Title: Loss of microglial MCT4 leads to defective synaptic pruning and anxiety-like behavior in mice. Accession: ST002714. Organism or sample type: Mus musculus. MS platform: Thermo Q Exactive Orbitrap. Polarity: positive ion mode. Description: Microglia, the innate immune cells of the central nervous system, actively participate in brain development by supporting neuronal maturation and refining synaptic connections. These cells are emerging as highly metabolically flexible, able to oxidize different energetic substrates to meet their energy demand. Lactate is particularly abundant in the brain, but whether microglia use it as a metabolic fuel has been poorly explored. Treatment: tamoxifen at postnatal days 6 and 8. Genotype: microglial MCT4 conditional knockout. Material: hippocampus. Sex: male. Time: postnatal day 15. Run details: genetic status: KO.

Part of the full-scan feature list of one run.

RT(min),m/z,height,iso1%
3.50,84.619,4.1e3,-
3.50,146.972,2.5e3,-
3.50,781.053,2.0e3,-
3.50,91.006,1.9e3,-
3.50,124.090,1.9e3,-
3.51,90.055,2.4e3,-
3.51,144.114,2.1e3,-
3.51,174.938,1.7e3,-
3.52,103.955,7.3e4,-
3.52,372.233,9.4e3,34
3.52,146.974,8.9e3,-
3.52,90.065,3.0e3,-
3.52,666.604,2.8e3,-
3.52,123.965,2.0e3,-
3.52,254.191,1.7e3,-
3.52,145.986,1.2e5,-
3.52,144.977,2.3e4,-
3.53,144.977,2.1e4,-
3.53,144.988,1.4e4,-
3.53,794.062,7.6e3,-
3.53,770.062,4.0e3,-
3.53,643.588,1.7e3,-
3.54,147.978,9.3e3,-
3.54,105.048,1.7e3,-
3.56,103.955,8.2e4,-
3.56,393.298,5.6e4,26
3.56,371.316,7.1e3,-
3.56,409.272,4.8e3,-
3.56,121.966,3.3e3,-
3.57,145.980,1.8e4,-
3.57,759.069,2.6e3,-
3.57,83.836,1.7e3,-
3.58,170.097,3.3e5,-
3.58,344.202,5.1e3,-
3.58,90.065,3.6e3,-
3.58,808.077,8.9e3,-
3.58,354.286,5.1e3,-
3.58,550.629,4.8e3,-
3.58,820.582,4.3e3,76
3.58,366.374,4.1e3,-
3.58,828.552,3.8e3,-
3.58,862.511,2.5e3,-
3.58,81.505,2.4e3,-
3.58,84.284,2.4e3,-
3.58,83.168,2.4e3,-
3.58,167.093,2.3e3,-
3.58,510.784,1.9e3,-
3.58,611.185,1.8e3,-
3.58,742.532,1.8e3,-
3.60,144.989,1.9e4,-
3.60,144.992,3.9e3,-
3.60,397.325,2.5e3,-
3.60,754.567,1.8e3,-
3.60,96.922,1.7e3,-
3.61,147.931,3.1e3,-
3.61,819.070,2.0e3,-
3.61,159.028,1.7e3,-
3.62,140.082,2.4e4,-
3.62,179.093,1.6e4,-
3.62,401.342,1.0e4,35
3.62,330.337,6.5e3,-
3.62,81.393,5.3e3,-
3.62,90.065,4.1e3,-
3.62,793.496,3.6e3,-
3.62,821.085,2.7e3,122
3.62,148.087,2.6e3,-
3.62,125.083,2.4e3,-
3.62,551.632,2.0e3,-
3.62,829.556,1.9e3,-
3.62,105.003,1.9e3,-
3.63,824.556,2.7e3,-
3.63,798.092,1.9e3,-
3.63,154.145,1.7e3,-
3.64,84.045,4.8e4,-
3.64,104.959,2.2e3,-
3.64,170.097,3.6e5,-
3.64,69.045,2.6e5,-
3.64,114.066,9.0e4,4
3.64,74.071,7.8e4,-
3.64,79.990,4.9e4,-
3.64,122.925,4.3e4,-
3.64,106.951,1.1e4,-
3.64,206.886,9.1e3,-
3.64,258.900,7.7e3,-
3.64,290.847,7.4e3,-
3.64,190.912,6.3e3,-
3.64,84.911,5.9e3,-
3.64,87.062,5.9e3,-
3.64,81.988,3.2e3,-
3.64,85.076,3.1e3,-
3.64,91.980,2.2e3,-
3.64,780.047,2.2e3,-
3.64,102.034,1.9e3,-
3.64,88.068,1.8e3,-
3.64,176.056,1.8e3,-
3.65,820.077,3.4e3,-
3.66,87.398,1.8e3,-
3.67,702.215,9.8e3,55
3.67,342.337,8.9e3,-
3.67,771.070,4.6e3,-
3.67,146.988,4.0e3,-
3.67,849.558,2.9e3,-
3.67,718.539,2.8e3,-
3.67,778.575,2.7e3,-
3.67,276.872,2.0e3,-
3.68,138.058,2.5e3,-
3.69,153.139,2.8e5,-
3.69,274.873,1.3e4,-
3.69,772.581,6.3e3,-
3.69,770.061,4.7e3,-
3.69,151.123,2.9e3,-
3.69,84.284,2.5e3,-
3.69,381.330,2.4e3,-
3.69,326.887,2.4e3,-
3.69,790.623,2.3e3,-
3.69,861.618,2.2e3,-
3.69,234.170,2.0e3,-
3.69,457.278,2.0e3,-
3.69,137.071,1.7e3,-
3.69,84.395,1.7e3,-
3.69,394.875,1.6e3,-
3.69,494.810,2.2e3,-
3.70,809.084,4.1e3,-
3.71,90.977,1.3e5,-
3.71,104.107,9.5e4,6
3.71,338.342,6.0e4,24
3.71,242.284,1.5e4,14
3.71,324.244,6.9e3,-
3.71,345.283,5.5e3,-
3.71,191.961,3.4e3,-
3.71,816.556,3.0e3,-
3.71,342.861,2.8e3,-
3.71,406.329,2.4e3,-
3.71,388.306,2.4e3,-
3.71,120.081,2.3e3,-
3.71,81.505,2.2e3,-
3.71,230.248,2.1e3,-
3.71,153.133,2.1e3,-
3.71,764.599,1.9e3,-
3.72,171.094,1.8e3,-
3.73,74.071,2.7e4,-
3.73,358.835,2.6e3,-
3.74,344.280,2.2e4,-
3.74,81.393,6.0e3,-
3.74,824.555,2.4e3,-
3.74,331.341,1.9e3,-
3.75,153.139,2.4e5,-
3.76,771.576,1.5e4,64
3.76,796.584,1.2e4,60
3.76,769.054,8.0e3,-
3.78,810.601,4.3e5,49
3.78,754.536,3.3e5,47
3.78,758.570,3.2e5,-
3.78,804.552,2.6e5,-
3.78,809.589,1.4e5,-
3.78,780.552,1.2e5,-
3.78,176.144,6.2e5,-
3.78,81.520,5.9e5,-
3.78,106.046,4.4e5,-
3.78,99.012,3.8e5,-
3.78,353.881,3.8e5,-
3.78,108.081,3.8e5,-
3.78,81.045,3.8e5,-
3.78,148.112,3.1e5,-
3.78,95.060,2.2e5,-
3.78,88.076,2.1e5,-
3.78,496.339,1.9e5,-
3.78,97.076,1.9e5,-
3.78,116.082,1.9e5,-
3.78,706.539,1.5e5,-
3.78,65.019,1.5e5,-
3.79,219.033,4.8e5,-
3.79,474.845,4.5e5,-
3.79,96.972,4.4e5,-
3.79,431.756,3.3e5,-
3.79,339.904,2.9e5,-
3.79,165.114,2.9e5,-
3.79,145.980,2.6e5,-
3.79,162.994,2.3e5,-
3.79,432.764,6.1e5,74
3.79,300.920,6.0e5,-
3.79,133.033,5.9e5,-
3.79,167.982,5.9e5,-
3.79,169.006,5.8e5,-
3.79,105.954,5.6e5,-
3.79,296.147,5.6e5,-
3.79,563.777,5.4e5,-
3.79,185.008,5.0e5,-
3.79,127.967,5.0e5,-
3.79,311.946,4.8e5,-
3.79,406.747,4.8e5,-
3.79,112.517,4.6e5,-
3.79,114.558,4.5e5,-
3.79,200.013,4.4e5,-
3.79,70.013,4.2e5,-
3.79,405.824,4.2e5,-
3.79,99.959,3.9e5,-
3.79,95.973,3.6e5,-
3.79,166.999,3.5e5,-
3.79,420.764,3.4e5,52
